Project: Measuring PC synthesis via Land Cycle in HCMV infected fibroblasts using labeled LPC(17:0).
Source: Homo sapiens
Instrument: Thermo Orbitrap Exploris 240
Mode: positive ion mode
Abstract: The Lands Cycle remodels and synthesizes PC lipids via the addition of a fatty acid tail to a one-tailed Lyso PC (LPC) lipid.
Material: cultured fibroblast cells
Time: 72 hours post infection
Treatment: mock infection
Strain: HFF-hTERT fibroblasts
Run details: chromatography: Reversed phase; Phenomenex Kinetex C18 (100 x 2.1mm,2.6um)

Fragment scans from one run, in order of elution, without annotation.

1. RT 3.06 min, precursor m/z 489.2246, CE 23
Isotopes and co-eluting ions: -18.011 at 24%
[53.0368, 7], [69.8985, 6], [202.0656, 11], [400.9824, 7], [403.9620, 6], [418.9941, 8], [489.2248, 100]

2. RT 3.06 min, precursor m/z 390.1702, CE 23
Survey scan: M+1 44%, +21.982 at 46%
[138.1225, 63], [201.0705, 72], [249.1279, 64], [268.0969, 100], [371.7899, 58]

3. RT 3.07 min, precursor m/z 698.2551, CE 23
[80.9478, 66], [128.8709, 39], [221.0841, 49], [239.0948, 100], [295.1032, 94], [341.7507, 43], [352.3718, 44], [369.1213, 54], [476.3481, 47]

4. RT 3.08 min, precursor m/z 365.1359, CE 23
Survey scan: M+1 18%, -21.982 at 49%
[74.0908, 5], [161.8442, 5], [365.1355, 100]

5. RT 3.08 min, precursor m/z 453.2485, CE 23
[65.0366, 100], [90.1008, 79], [177.0249, 92], [415.3348, 97]

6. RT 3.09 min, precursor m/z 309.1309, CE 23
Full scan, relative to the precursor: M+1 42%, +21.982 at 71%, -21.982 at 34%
[62.0389, 5], [107.8786, 5], [135.0736, 5], [215.1458, 5], [241.9642, 5], [248.8360, 5], [269.1044, 5], [274.2193, 5], [292.2274, 21], [309.1302, 100]

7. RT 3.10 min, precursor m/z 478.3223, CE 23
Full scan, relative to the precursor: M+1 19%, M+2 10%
[71.0008, 3], [97.1278, 3], [135.0805, 3], [198.9302, 4], [200.9984, 3], [318.1146, 3], [478.3209, 100]

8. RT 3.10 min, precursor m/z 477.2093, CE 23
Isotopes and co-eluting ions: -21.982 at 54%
[53.0556, 13], [116.9019, 12], [210.7527, 11], [345.9878, 13], [367.8044, 12], [405.6650, 12], [477.2077, 100]

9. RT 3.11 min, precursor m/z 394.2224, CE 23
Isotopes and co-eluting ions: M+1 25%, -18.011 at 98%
[109.9528, 64], [318.7920, 100], [336.3607, 61], [363.7913, 75]

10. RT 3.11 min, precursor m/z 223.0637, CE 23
[65.0386, 8], [68.9929, 7], [104.8836, 6], [137.0065, 7], [202.0657, 13], [205.0137, 8], [207.0328, 11], [223.0638, 100]

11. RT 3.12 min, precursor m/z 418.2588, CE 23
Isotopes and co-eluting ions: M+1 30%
[92.0434, 91], [125.0734, 100], [139.9528, 86], [256.1303, 84], [258.8985, 85], [288.8305, 87], [363.1460, 96], [415.9288, 94]

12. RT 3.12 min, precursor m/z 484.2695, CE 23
[84.9644, 44], [99.8677, 44], [120.1547, 44], [202.0656, 83], [358.3219, 47], [484.2730, 100]

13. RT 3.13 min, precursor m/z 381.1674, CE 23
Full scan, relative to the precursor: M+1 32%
[57.9906, 6], [66.0291, 6], [328.2458, 7], [331.0630, 7], [381.1676, 100]

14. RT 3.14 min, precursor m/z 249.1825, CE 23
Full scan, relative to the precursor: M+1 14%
[64.8945, 1], [88.9783, 1], [96.1128, 1], [104.0148, 1], [123.0546, 1], [166.0569, 1], [168.8955, 1], [188.9558, 1], [249.1826, 100]

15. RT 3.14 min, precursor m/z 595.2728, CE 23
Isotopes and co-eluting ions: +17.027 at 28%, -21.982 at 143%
[398.0883, 5], [412.9614, 4], [425.9738, 5], [444.8393, 5], [595.2715, 100]

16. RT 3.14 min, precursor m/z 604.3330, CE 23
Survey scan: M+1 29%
[189.9141, 80], [198.8515, 80], [273.3098, 81], [294.1452, 85], [311.9850, 88], [319.7823, 76], [498.7730, 100]

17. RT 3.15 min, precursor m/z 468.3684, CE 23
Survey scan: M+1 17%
[77.1065, 5], [104.1070, 5], [119.0426, 5], [184.0733, 100], [197.1044, 5], [245.2258, 8], [263.2373, 7], [280.2628, 20], [298.2737, 7], [468.3682, 15]

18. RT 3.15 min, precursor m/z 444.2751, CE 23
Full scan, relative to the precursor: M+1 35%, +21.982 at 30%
[78.1002, 88], [99.0565, 87], [180.8487, 98], [233.9271, 100]

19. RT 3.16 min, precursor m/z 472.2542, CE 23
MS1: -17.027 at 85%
[135.9116, 96], [186.8824, 100], [382.6707, 96]

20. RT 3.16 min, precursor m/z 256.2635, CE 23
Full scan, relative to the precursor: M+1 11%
[256.2634, 100]

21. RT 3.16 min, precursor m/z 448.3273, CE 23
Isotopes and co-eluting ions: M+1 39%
[53.9532, 98], [242.1582, 87], [248.7751, 100], [408.8713, 88], [410.4693, 81]

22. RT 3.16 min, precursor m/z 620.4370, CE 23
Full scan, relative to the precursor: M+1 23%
[86.8748, 38], [89.0597, 67], [107.9923, 40], [115.1034, 42], [133.0858, 100], [146.0523, 43], [184.0733, 69], [185.2083, 39], [222.9971, 41], [224.8450, 44], [277.2167, 67], [380.8217, 46], [404.6503, 41], [413.8289, 44], [474.2991, 42], [548.0175, 45], [603.4114, 97], [620.4384, 47]

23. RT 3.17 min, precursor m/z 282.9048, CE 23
[90.0270, 82], [132.8547, 100], [133.8397, 89]

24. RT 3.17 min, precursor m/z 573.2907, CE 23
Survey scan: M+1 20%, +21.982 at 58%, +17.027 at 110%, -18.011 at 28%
[146.8188, 98], [182.9725, 92], [274.3164, 98], [275.0976, 86], [276.0300, 98], [419.1172, 100], [424.1152, 90]

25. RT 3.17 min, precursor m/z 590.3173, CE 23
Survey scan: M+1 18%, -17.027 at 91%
[123.1257, 100], [181.0704, 78], [194.8622, 91], [239.1932, 97], [302.7621, 81], [516.2156, 100]

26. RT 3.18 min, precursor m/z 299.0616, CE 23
[92.0985, 28], [202.0889, 48], [299.0620, 100]

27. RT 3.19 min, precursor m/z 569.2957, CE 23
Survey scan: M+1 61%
[65.9723, 92], [221.1830, 89], [269.2986, 85], [396.0534, 94], [483.4264, 100], [543.8321, 82]

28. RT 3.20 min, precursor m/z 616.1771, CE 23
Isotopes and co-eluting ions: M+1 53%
[89.0449, 6], [90.1139, 6], [312.0759, 7], [616.1766, 100]

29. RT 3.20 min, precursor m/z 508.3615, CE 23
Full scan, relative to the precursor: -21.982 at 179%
[82.9677, 8], [99.0091, 7], [162.8797, 8], [469.1242, 10], [508.3607, 100]

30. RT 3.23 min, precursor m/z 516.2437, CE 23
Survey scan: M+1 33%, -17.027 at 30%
[80.9675, 5], [123.8659, 4], [138.8461, 4], [167.0329, 4], [202.0657, 7], [211.1622, 5], [315.3083, 5], [494.5403, 4], [516.2433, 100]

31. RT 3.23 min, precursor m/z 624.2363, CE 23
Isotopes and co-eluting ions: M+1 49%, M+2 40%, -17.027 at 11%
[114.0493, 48], [202.0658, 81], [221.0844, 74], [239.0956, 65], [295.1047, 100], [494.4410, 47]

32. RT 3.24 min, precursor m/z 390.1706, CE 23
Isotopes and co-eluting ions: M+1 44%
[55.7019, 81], [68.1422, 80], [70.4397, 75], [88.9777, 62], [92.8834, 76], [93.6424, 65], [102.7689, 77], [215.6564, 78], [222.4318, 65], [246.5704, 72], [252.6909, 100], [268.0969, 78], [301.4057, 76], [311.6444, 76]

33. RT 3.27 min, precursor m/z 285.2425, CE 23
[85.9340, 64], [87.0923, 69], [107.8783, 62], [137.8974, 61], [153.1129, 73], [172.1167, 64], [243.9699, 78], [267.2873, 100]

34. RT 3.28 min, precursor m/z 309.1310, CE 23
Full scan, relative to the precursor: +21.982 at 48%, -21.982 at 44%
[52.9480, 8], [99.0306, 7], [287.8306, 7], [292.2268, 20], [309.1300, 100]

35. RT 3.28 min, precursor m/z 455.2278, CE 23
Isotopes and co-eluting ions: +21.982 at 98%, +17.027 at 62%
[73.9815, 54], [75.9681, 53], [88.0067, 59], [93.9513, 53], [102.8862, 60], [103.0509, 51], [138.0766, 62], [202.0889, 100], [230.7845, 59], [303.3502, 56], [342.3017, 55]

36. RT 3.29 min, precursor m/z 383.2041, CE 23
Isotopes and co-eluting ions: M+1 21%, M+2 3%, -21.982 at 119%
[327.1416, 2], [383.2039, 100]

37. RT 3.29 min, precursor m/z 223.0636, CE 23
[84.0309, 6], [92.9006, 6], [165.9855, 6], [184.8080, 6], [223.0637, 100]

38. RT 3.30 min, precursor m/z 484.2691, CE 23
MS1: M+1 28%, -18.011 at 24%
[66.9563, 72], [214.2517, 82], [393.6912, 75], [462.2379, 71], [484.2746, 100]

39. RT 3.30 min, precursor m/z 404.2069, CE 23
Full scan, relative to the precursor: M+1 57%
[52.9942, 100], [79.9337, 80], [91.8988, 92], [98.0207, 82], [103.1323, 93]

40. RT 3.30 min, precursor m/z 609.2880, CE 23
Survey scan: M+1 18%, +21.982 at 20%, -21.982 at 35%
[179.0162, 5], [287.2582, 6], [342.7731, 4], [355.0698, 31], [609.2881, 100]

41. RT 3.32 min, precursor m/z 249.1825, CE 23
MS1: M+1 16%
[116.8459, 1], [116.8510, 2], [249.1826, 100]

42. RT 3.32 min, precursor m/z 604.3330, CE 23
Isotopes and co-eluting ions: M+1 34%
[73.8737, 100], [184.0737, 74], [247.8164, 68], [289.0983, 76], [504.7354, 98]

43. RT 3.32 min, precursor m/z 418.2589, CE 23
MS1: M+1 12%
[52.3635, 73], [53.5043, 100], [53.6700, 75], [65.2280, 73], [69.2989, 79], [80.6294, 71], [87.3851, 83], [98.6260, 78], [102.6817, 72], [159.6413, 80], [261.9874, 70]

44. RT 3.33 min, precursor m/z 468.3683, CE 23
[68.0955, 3], [76.0612, 3], [104.1069, 35], [122.1088, 3], [154.8329, 3], [179.1814, 4], [184.0733, 100], [245.2261, 5], [263.2368, 10], [280.2631, 16], [450.2974, 16], [468.3690, 9]

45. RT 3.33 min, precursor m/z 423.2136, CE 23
[95.1095, 7], [133.0585, 8], [293.3648, 7], [380.9559, 8], [423.2138, 100]

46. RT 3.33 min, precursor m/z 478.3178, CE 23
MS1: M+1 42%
[213.1646, 7], [275.7123, 6], [290.1041, 7], [478.3207, 100]

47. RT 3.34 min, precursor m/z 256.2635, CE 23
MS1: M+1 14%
[256.2634, 100]

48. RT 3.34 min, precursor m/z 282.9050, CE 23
[80.9517, 44], [135.1170, 68], [150.1255, 44], [179.1220, 47], [232.1949, 55], [252.2680, 84], [264.2678, 100]

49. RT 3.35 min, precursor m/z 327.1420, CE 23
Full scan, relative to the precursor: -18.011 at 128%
[68.0197, 5], [87.1175, 5], [87.9587, 5], [107.0492, 6], [107.9169, 6], [169.9234, 6], [242.0162, 5], [327.1411, 100]

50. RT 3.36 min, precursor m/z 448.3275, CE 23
[79.0386, 94], [121.9770, 100], [332.0721, 100], [367.2471, 94], [445.9230, 96]

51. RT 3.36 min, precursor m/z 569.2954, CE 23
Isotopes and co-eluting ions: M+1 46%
[69.8803, 78], [232.8455, 84], [296.9452, 78], [304.0183, 92], [520.0577, 100]

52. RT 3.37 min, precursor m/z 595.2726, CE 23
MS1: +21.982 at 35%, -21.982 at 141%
[184.0739, 11], [254.8659, 9], [283.9199, 9], [298.2521, 9], [417.1814, 8], [451.0215, 9], [464.0700, 10], [465.1846, 13], [521.2001, 11], [532.2808, 9], [539.4865, 11], [549.2689, 9], [575.3999, 9], [595.2725, 100]

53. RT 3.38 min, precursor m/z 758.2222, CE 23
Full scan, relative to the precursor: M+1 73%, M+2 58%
[80.9482, 8], [82.9451, 4], [149.0450, 10], [167.0556, 5], [181.8351, 4], [221.0844, 9], [225.0437, 7], [239.0950, 23], [281.0511, 25], [295.1031, 5], [299.0619, 100], [299.0819, 7], [313.1155, 5], [339.3507, 4], [341.0185, 8], [355.0702, 30], [359.0288, 35], [415.0370, 35], [429.0888, 54], [433.3836, 4], [503.1068, 42], [758.2240, 9]

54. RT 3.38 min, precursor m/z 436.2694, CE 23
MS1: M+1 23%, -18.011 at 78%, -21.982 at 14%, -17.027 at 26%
[67.2844, 92], [67.6112, 100], [115.3354, 96], [116.3715, 98], [142.7043, 93], [155.7491, 94]

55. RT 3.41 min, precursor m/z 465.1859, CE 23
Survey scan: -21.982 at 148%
[62.9818, 13], [202.0890, 15], [296.8380, 8], [371.4075, 10], [374.1053, 9], [421.1960, 15], [434.7143, 9], [439.2060, 100], [465.1851, 59]

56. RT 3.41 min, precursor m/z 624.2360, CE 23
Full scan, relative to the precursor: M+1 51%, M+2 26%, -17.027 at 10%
[68.1224, 82], [72.5969, 96], [74.2372, 89], [93.8221, 93], [101.4520, 93], [111.2561, 88], [123.4129, 90], [131.2754, 94], [154.5737, 100], [164.0248, 92], [187.3568, 87], [199.6099, 89], [199.9321, 93], [268.6759, 86], [295.1017, 89], [336.5280, 88], [378.5332, 98]

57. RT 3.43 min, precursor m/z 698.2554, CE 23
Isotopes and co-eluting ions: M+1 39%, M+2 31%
[80.9478, 39], [151.8199, 45], [181.9466, 35], [221.0844, 63], [225.0423, 54], [239.0958, 73], [295.1030, 100], [369.1227, 47], [492.7368, 36], [502.0917, 47]

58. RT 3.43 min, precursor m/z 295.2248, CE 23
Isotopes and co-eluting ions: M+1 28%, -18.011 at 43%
[176.7944, 8], [217.1019, 32], [295.2251, 100]

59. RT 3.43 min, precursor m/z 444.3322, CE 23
[69.0185, 72], [190.7918, 73], [201.8573, 85], [222.8512, 69], [230.1282, 81], [252.2375, 76], [315.1790, 87], [370.1340, 100]

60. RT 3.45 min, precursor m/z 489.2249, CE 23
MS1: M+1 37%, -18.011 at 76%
[175.0502, 8], [202.0889, 13], [233.1744, 7], [254.1752, 7], [326.0217, 8], [489.2251, 100]

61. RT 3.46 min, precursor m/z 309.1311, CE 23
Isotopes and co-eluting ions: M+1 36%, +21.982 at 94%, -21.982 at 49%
[63.0843, 9], [174.0587, 15], [196.1673, 9], [292.2281, 12], [293.1984, 10], [309.1302, 100]

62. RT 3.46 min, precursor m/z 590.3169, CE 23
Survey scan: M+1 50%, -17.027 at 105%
[83.9025, 100], [104.9327, 79], [173.1135, 88], [238.0133, 81], [278.2132, 79], [359.8993, 95]

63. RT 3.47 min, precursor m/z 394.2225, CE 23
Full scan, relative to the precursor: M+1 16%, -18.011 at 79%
[66.0365, 98], [162.8111, 97], [235.9416, 84], [253.1299, 88], [264.2456, 100], [269.3323, 88], [301.9923, 97]
